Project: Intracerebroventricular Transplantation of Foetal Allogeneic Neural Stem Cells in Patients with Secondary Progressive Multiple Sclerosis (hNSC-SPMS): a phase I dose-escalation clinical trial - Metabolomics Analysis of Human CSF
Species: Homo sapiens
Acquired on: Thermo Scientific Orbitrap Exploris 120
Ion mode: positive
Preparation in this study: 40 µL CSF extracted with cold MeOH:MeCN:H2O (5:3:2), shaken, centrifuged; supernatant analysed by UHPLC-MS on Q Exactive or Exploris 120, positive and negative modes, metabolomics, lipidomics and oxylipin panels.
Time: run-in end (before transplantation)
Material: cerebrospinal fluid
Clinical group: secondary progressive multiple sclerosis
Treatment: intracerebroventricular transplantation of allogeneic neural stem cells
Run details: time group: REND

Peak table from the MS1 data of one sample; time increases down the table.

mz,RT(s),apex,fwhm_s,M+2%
299.9128,248,1.2e5,16,-
103.0088,248,9.1e4,2,-
115.5221,248,5.5e4,3,-
113.5186,248,5.0e4,1,-
132.9776,248,4.8e4,4,-
181.9959,248,1.1e5,4,-
118.0864,249,8.3e5,2,-
176.9719,249,6.2e5,11,-
113.0295,249,7.6e4,12,-
357.0670,249,5.5e4,30,-
227.9828,249,1.6e5,11,-
118.0864,250,8.3e5,3,-
96.9610,250,9.9e4,15,-
78.5004,250,5.2e4,11,-
259.5284,250,4.8e4,1,-
247.4678,250,9.1e4,3,-
612.1686,250,5.0e4,6,-
119.0294,250,1.5e5,3,-
200.9912,250,7.1e4,9,-
109.5155,250,7.0e4,7,-
156.9758,250,5.8e4,6,-
172.1332,250,5.4e4,3,-
130.9046,250,5.2e4,2,-
297.0368,250,7.5e4,2,-
482.1544,250,5.3e4,5,-
300.5553,251,6.9e4,7,-
90.5070,251,6.5e5,1,-
145.0496,251,4.9e5,14,-
746.1551,251,4.8e4,6,-
98.0161,251,1.2e5,2,-
114.0172,251,1.2e5,5,-
159.9619,251,8.4e4,22,-
163.0601,251,5.7e4,4,-
155.9873,251,5.6e4,8,-
365.1936,251,5.1e4,5,-
130.0500,251,4.9e4,5,-
111.5302,251,7.2e4,12,-
294.8629,251,6.3e4,22,-
704.2120,251,5.8e4,15,-
172.9961,251,5.5e4,4,-
